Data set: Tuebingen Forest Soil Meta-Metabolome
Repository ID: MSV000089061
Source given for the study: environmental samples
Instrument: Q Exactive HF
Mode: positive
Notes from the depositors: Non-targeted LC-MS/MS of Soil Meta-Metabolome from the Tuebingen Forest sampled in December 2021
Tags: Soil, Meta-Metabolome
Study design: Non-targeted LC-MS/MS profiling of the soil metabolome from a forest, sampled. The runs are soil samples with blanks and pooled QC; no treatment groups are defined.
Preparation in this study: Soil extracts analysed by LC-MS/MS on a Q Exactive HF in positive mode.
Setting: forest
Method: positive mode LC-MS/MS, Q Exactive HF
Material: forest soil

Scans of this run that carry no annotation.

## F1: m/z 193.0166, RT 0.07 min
55.055; 43
57.034; 37
57.071; 56
69.070; 47
73.047; 61
75.027; 35
79.055; 72
81.070; 65
89.060; 41
93.070; 57
95.049; 44
95.086; 61
97.065; 37
104.071; 84
105.070; 38
107.086; 73
109.102; 64
119.086; 66
121.065; 60
121.101; 61
123.080; 47
123.117; 34
129.071; 35
133.101; 72
135.081; 55
135.117; 74
137.060; 36
147.080; 44
147.116; 61
149.045; 58
149.059; 70
149.096; 73
153.123; 31
167.055; 100
169.035; 46
175.148; 36

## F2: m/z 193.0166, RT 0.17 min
55.055; 33
56.050; 62
57.070; 85
64.050; 32
67.055; 34
71.048; 34
73.047; 50
79.054; 41
81.070; 81
83.049; 47
93.070; 78
95.049; 44
95.086; 82
104.071; 100
107.050; 31
107.086; 73
109.101; 52
119.085; 79
121.101; 32
123.081; 42
129.072; 36
133.101; 38
135.080; 71
135.116; 81
137.059; 36
147.080; 40
147.116; 55
149.045; 59
149.058; 58
149.095; 68
149.132; 45
167.055; 95
169.034; 55
175.147; 35
177.090; 45
177.126; 37

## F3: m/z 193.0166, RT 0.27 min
56.050; 66
57.034; 28
57.070; 70
69.034; 27
69.071; 29
73.047; 47
79.055; 34
81.070; 67
89.060; 32
93.070; 100
95.049; 41
95.085; 96
104.071; 94
105.070; 48
107.086; 99
109.064; 41
112.105; 35
119.086; 61
121.065; 41
121.101; 77
123.080; 32
133.101; 51
135.117; 73
147.081; 49
147.117; 49
149.046; 47
149.059; 59
149.096; 72
167.055; 100
169.034; 35
175.074; 40
175.113; 33
193.016; 41

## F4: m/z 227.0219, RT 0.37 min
55.055; 80
57.034; 57
57.070; 85
69.070; 93
71.086; 59
72.045; 34
81.070; 34
83.086; 100
97.101; 48
119.086; 36
121.065; 35
159.080; 51
159.117; 55
171.081; 51
171.116; 53
173.132; 42
183.081; 31
185.132; 36

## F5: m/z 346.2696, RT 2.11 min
57.070; 9
74.097; 100
75.100; 7
154.122; 11
172.133; 7
196.133; 8
218.885; 20
303.336; 4

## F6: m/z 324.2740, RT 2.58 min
57.070; 5
59.050; 8
69.070; 4
74.097; 100
119.086; 7
137.059; 11
147.044; 38
188.237; 4
190.089; 4
224.279; 8
225.252; 4
302.903; 5

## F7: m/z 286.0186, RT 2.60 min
57.070; 3
69.070; 3
74.097; 16
90.977; 3
119.050; 3
133.101; 3
147.044; 100
147.080; 3
148.047; 13
159.080; 4
171.080; 3
185.095; 3
204.999; 3
213.127; 5
219.012; 3
223.111; 3
226.893; 7
237.908; 3
244.992; 16
245.993; 4
263.003; 16
264.003; 3
265.894; 6

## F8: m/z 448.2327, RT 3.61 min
57.071; 11
74.097; 100
75.100; 4
147.044; 4
218.776; 16
245.839; 3
304.072; 4

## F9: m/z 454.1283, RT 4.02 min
55.935; 8
57.071; 9
71.930; 2
72.938; 6
74.097; 94
75.100; 2
81.034; 3
90.948; 4
95.085; 5
109.102; 2
119.086; 3
121.101; 2
128.963; 2
137.096; 3
154.979; 2
165.036; 2
165.970; 3
209.026; 3
210.033; 5
219.010; 8
220.051; 5
220.077; 3
227.036; 7
236.013; 5
237.020; 19
254.024; 8
255.031; 75
256.035; 11
273.042; 100
274.045; 12
296.057; 5
436.117; 3

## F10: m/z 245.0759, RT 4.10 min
81.070; 15
93.070; 12
95.086; 15
105.070; 14
107.086; 13
109.101; 11
119.085; 14
124.087; 25
131.086; 16
133.101; 10
135.080; 9
143.085; 19
145.101; 17
147.081; 9
147.117; 9
157.101; 23
159.080; 15
159.117; 26
163.074; 12
171.116; 10
173.096; 14
173.132; 18
174.186; 11
183.117; 9
187.112; 21
189.091; 11
198.104; 9
199.111; 10
199.149; 24
201.127; 21
219.138; 9
224.926; 27
227.106; 22
229.121; 11
235.092; 18
245.076; 100

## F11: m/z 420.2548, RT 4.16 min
57.071; 10
60.045; 4
71.086; 3
74.097; 100
75.100; 5
85.101; 3
89.060; 3
95.086; 3
107.086; 5
109.101; 5
111.116; 2
121.102; 3
131.085; 3
133.101; 3
135.080; 3
145.101; 4
147.116; 4
149.023; 4
155.085; 3
157.102; 2
159.082; 3
159.116; 3
171.117; 3
193.104; 3
197.132; 4
217.159; 3
219.265; 8
253.195; 5
299.200; 3
311.165; 4
315.213; 3
316.214; 2
376.121; 2
405.192; 2
420.255; 48

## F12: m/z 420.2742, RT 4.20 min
57.071; 9
69.070; 2
71.086; 5
74.097; 100
75.100; 4
81.070; 3
93.070; 3
95.086; 4
107.086; 5
109.065; 4
119.086; 3
123.080; 3
133.101; 3
135.080; 2
147.117; 3
217.847; 8
217.873; 6
303.345; 3
311.162; 3
340.743; 3
376.121; 3
405.188; 5

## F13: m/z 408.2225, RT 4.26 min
57.071; 7
69.034; 15
71.050; 2
74.097; 100
75.100; 6
81.070; 4
93.070; 2
95.050; 3
99.044; 2
107.086; 6
109.101; 3
119.085; 2
121.101; 4
135.080; 2
137.096; 3
149.018; 4
149.095; 3
155.070; 3
157.101; 2
187.114; 3
219.018; 12
303.334; 4

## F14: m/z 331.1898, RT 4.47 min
74.097; 51
81.071; 28
93.070; 32
95.086; 34
105.070; 29
107.086; 54
109.102; 36
119.086; 31
121.101; 44
131.085; 23
133.101; 46
135.081; 34
137.096; 24
145.102; 39
147.081; 54
147.117; 30
149.096; 24
157.101; 27
159.117; 39
161.096; 29
163.075; 26
175.111; 24
185.132; 24
197.132; 23
203.105; 26
211.111; 25
225.127; 25
227.143; 38
267.174; 61
269.154; 25
269.189; 41
285.184; 54
287.199; 43
313.178; 23
315.195; 30
331.185; 100

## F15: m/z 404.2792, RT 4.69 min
57.071; 9
74.097; 100
75.100; 4
95.086; 3
107.085; 2
109.101; 2
269.188; 4
359.181; 3

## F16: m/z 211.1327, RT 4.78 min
55.055; 11
67.055; 9
69.070; 20
71.050; 24
81.070; 25
83.049; 9
83.086; 15
85.065; 20
93.070; 12
95.086; 18
97.065; 9
99.044; 13
105.070; 11
107.086; 18
109.101; 9
111.044; 24
113.060; 13
119.085; 8
121.101; 8
123.080; 100
125.096; 21
133.101; 9
149.132; 10
151.112; 16
153.091; 82
154.095; 11
155.085; 14
157.101; 12
165.127; 10
166.158; 11
169.101; 8
187.916; 10
193.122; 12
193.158; 9
205.926; 9
211.131; 78

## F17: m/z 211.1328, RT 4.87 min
53.039; 7
67.054; 10
69.070; 16
71.049; 20
79.055; 7
81.070; 16
83.086; 8
85.065; 9
93.070; 14
95.049; 7
95.086; 18
105.070; 7
107.085; 16
111.044; 26
119.085; 10
121.101; 8
123.080; 100
124.084; 8
125.096; 17
135.116; 8
141.000; 12
147.117; 8
151.111; 13
153.091; 72
154.094; 8
155.085; 12
157.101; 11
165.126; 11
169.101; 14
171.080; 7
187.917; 10
193.103; 7
193.122; 11
193.158; 7
205.926; 14
211.130; 68

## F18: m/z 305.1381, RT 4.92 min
60.045; 17
74.097; 16
81.071; 21
93.070; 17
95.086; 18
105.070; 18
107.086; 37
109.102; 22
119.086; 22
121.101; 17
123.081; 14
131.086; 19
133.101; 20
139.039; 13
143.086; 15
147.081; 14
149.096; 14
157.101; 17
159.117; 18
161.096; 15
171.117; 19
173.096; 14
173.133; 31
175.112; 16
177.055; 100
189.054; 30
197.133; 21
203.070; 23
215.143; 47
217.158; 32
243.138; 16
259.134; 23
259.170; 14
261.148; 17
289.107; 35
305.137; 75

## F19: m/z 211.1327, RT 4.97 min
57.071; 13
67.055; 13
69.070; 19
71.050; 20
81.070; 30
83.086; 9
85.065; 26
93.070; 16
95.050; 9
95.086; 40
99.044; 14
105.070; 14
107.086; 22
109.101; 15
111.044; 29
113.060; 16
119.085; 17
123.081; 100
124.083; 9
125.096; 19
133.101; 12
141.000; 14
143.086; 11
147.117; 9
149.096; 9
151.111; 18
153.091; 75
155.085; 21
157.100; 14
165.127; 16
169.101; 17
171.116; 16
187.916; 17
193.158; 12
205.927; 16
211.130; 65

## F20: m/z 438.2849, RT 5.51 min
57.071; 8
70.066; 2
74.097; 100
75.100; 4
81.070; 2
379.208; 4

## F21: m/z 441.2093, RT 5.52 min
57.070; 8
74.097; 100
75.100; 4
81.070; 4
95.086; 2
107.086; 4
119.085; 3
121.101; 3
133.101; 2
303.334; 4
441.209; 46

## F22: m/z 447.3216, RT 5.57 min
57.071; 10
74.097; 100
75.100; 4
157.101; 3
195.117; 7
217.924; 5
251.179; 34
252.183; 8
269.188; 2
297.185; 33
298.188; 7
315.195; 7
356.222; 10
357.225; 4

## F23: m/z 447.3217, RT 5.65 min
57.071; 10
74.097; 100
75.100; 4
107.086; 3
109.101; 3
121.101; 3
147.080; 29
147.117; 5
148.084; 3
251.180; 3
269.190; 4
271.205; 3
297.185; 2
299.200; 3
315.195; 26
316.198; 6
317.209; 3

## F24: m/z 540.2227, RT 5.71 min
57.071; 3
58.066; 2
74.097; 68
93.070; 3
98.924; 2
105.070; 3
107.086; 4
109.101; 4
119.050; 2
119.086; 2
121.102; 4
133.101; 2
137.060; 100
138.063; 7
147.044; 9
149.096; 15
175.075; 6
184.134; 11
226.144; 3
297.185; 3
303.319; 3
417.276; 6
466.663; 2

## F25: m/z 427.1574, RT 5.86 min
57.070; 9
69.070; 2
74.097; 100
75.100; 10
75.904; 2
85.065; 3
89.060; 3
93.070; 3
95.086; 3
107.049; 2
107.086; 4
109.102; 3
111.044; 2
119.086; 3
121.101; 4
133.101; 3
167.055; 3
169.047; 5
195.063; 15
255.083; 15
281.098; 26
291.173; 2
303.319; 3
341.119; 9
349.181; 2
359.032; 2
367.137; 8
384.251; 5
427.156; 22

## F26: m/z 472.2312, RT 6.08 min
57.071; 9
74.097; 100
75.100; 4
93.070; 3
95.086; 4
105.070; 2
107.049; 3
107.086; 4
109.101; 2
121.101; 4
131.085; 2
133.065; 3
133.101; 2
135.117; 2
137.059; 5
145.064; 4
145.101; 3
157.100; 2
159.080; 25
159.116; 3
160.084; 3
161.095; 4
185.096; 17
186.099; 3
199.112; 2
203.107; 3
303.323; 2
395.183; 46
396.186; 11
413.194; 2

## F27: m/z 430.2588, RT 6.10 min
57.071; 13
69.034; 17
71.086; 2
74.097; 100
75.100; 6
81.071; 2
93.070; 3
95.086; 2
105.070; 2
107.086; 3
147.116; 2
237.091; 2
299.199; 5
339.159; 6
357.169; 38
358.172; 9
359.176; 3

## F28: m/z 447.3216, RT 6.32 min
57.071; 10
69.034; 3
74.097; 100
75.100; 3
81.070; 4
93.070; 3
95.086; 2
107.086; 3
109.101; 3
119.085; 3
121.101; 4
125.097; 2
133.101; 3
145.101; 2
147.044; 2
149.096; 3
173.096; 2
175.111; 4
177.054; 2
189.127; 4
211.148; 2
227.143; 3
269.190; 17
270.193; 4
297.184; 7
315.195; 11
316.196; 2

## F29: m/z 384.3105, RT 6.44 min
57.070; 7
74.097; 58
75.100; 2
83.086; 2
95.086; 2
107.086; 3
129.070; 4
157.101; 2
167.106; 4
171.080; 3
171.117; 2
183.116; 2
185.096; 100
186.099; 14
197.096; 4
199.112; 6
211.112; 4
225.127; 3
239.179; 3
281.190; 4
349.202; 3

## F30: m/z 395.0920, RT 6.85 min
57.071; 10
67.055; 2
69.034; 3
74.097; 100
75.100; 7
81.070; 4
93.070; 3
95.086; 4
105.070; 3
107.085; 4
119.049; 2
119.085; 3
121.101; 3
133.101; 4
145.101; 2
147.044; 10
149.097; 2
157.101; 2
159.116; 3
171.116; 2
173.132; 2
187.111; 3
195.062; 14
281.099; 33
282.103; 5
309.057; 2
395.094; 13

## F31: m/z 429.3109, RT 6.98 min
57.071; 9
69.034; 5
74.097; 100
75.100; 5
95.086; 2
145.101; 2
297.184; 16
298.188; 4
327.196; 5
385.091; 5
388.078; 2
401.086; 3
403.102; 46
417.117; 4
418.125; 7

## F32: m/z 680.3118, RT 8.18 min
69.034; 100
70.037; 4
74.097; 14
87.044; 2
95.086; 2
107.086; 2
109.101; 2
129.054; 3
137.060; 3
147.044; 4
155.070; 26
156.074; 2

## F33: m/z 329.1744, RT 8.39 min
69.070; 26
81.070; 29
93.070; 24
95.086; 33
104.071; 27
107.086; 42
109.101; 31
119.086; 21
121.101; 23
133.101; 24
145.101; 22
147.080; 31
161.060; 25
161.096; 24
163.075; 50
187.112; 30
195.117; 24
197.133; 20
201.091; 40
203.107; 87
213.127; 24
223.111; 41
225.127; 34
229.122; 21
243.137; 19
265.158; 88
266.162; 21
267.174; 66
269.189; 25
283.169; 100
284.173; 23
285.185; 63
311.163; 24
313.179; 23
314.078; 22
329.172; 90

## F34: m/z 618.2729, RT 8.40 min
57.071; 11
69.034; 37
74.097; 100
75.100; 5
147.044; 4
155.070; 9
315.084; 8

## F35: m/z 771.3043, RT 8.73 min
57.071; 2
69.034; 100
74.097; 18
86.061; 5
122.081; 2
147.043; 2
155.070; 28
169.047; 3
195.063; 39
196.066; 4
255.084; 9
281.099; 62
282.103; 10
341.120; 8
367.136; 36
368.140; 7
427.158; 11
428.158; 2
453.173; 22
454.175; 5
513.194; 8
539.210; 11
540.213; 3
599.229; 4
625.246; 7
685.268; 4
711.286; 3
771.302; 21

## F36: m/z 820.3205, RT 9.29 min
69.034; 100
70.037; 5
74.097; 10
81.070; 3
83.050; 4
87.045; 2
95.086; 3
107.086; 3
109.102; 3
121.101; 2
122.081; 4
133.101; 3
137.060; 2
147.044; 2
149.096; 2
155.070; 15
269.062; 3

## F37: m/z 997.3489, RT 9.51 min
74.097; 10
91.055; 5
95.086; 4
107.086; 5
109.101; 4
121.101; 5
133.101; 4
147.044; 5
149.096; 4
187.112; 4
195.063; 54
196.066; 5
281.099; 100
282.103; 15
303.330; 5
309.076; 4
367.136; 73
368.139; 12
453.172; 47
454.175; 11
539.210; 36
540.215; 12
567.167; 5
625.245; 20
626.246; 8
653.205; 6
711.281; 15
712.287; 5
739.242; 8
797.323; 11
798.322; 4
825.280; 5
883.352; 14
884.357; 6
911.311; 5
997.347; 74

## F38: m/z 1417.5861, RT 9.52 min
195.063; 52
213.073; 5
281.099; 100
282.102; 12
299.110; 8
309.075; 4
367.136; 66
368.139; 11
385.147; 7
453.172; 43
454.175; 9
471.182; 6
539.209; 31
540.212; 6
557.218; 5
625.246; 20
626.248; 6
643.256; 5
711.283; 15
712.287; 6
729.294; 6
797.319; 13
798.325; 5
815.330; 6
821.236; 4
883.357; 9
884.361; 5
901.366; 5
969.391; 9
970.398; 4
987.407; 5
1055.428; 6
1073.440; 4
1141.468; 5
1227.502; 4
1417.587; 53

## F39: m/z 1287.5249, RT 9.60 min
195.063; 53
196.067; 4
255.084; 6
281.099; 100
282.103; 12
341.121; 7
367.136; 65
368.139; 12
427.157; 6
453.173; 40
454.177; 8
513.193; 6
539.209; 26
540.212; 7
599.230; 5
625.246; 17
626.251; 5
685.265; 5
711.283; 14
712.284; 5
771.305; 5
772.314; 3
797.319; 10
798.320; 4
857.344; 5
858.343; 3
883.357; 9
884.357; 3
943.373; 5
969.391; 6
1055.426; 5
1056.429; 3
1115.449; 3
1141.461; 3
1142.467; 3
1287.527; 39

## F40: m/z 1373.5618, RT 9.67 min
195.063; 49
196.066; 5
255.083; 5
281.099; 100
282.102; 12
341.121; 6
367.136; 65
368.139; 10
427.157; 5
453.173; 42
454.175; 9
513.195; 4
539.210; 26
540.216; 7
599.230; 5
625.246; 17
626.247; 4
685.265; 4
711.281; 13
712.283; 4
771.304; 5
797.319; 11
798.317; 4
857.338; 5
858.345; 3
883.356; 8
884.359; 3
943.376; 5
969.390; 7
970.401; 3
1029.414; 4
1055.434; 6
1115.455; 3
1141.474; 5
1227.498; 4
1373.561; 40
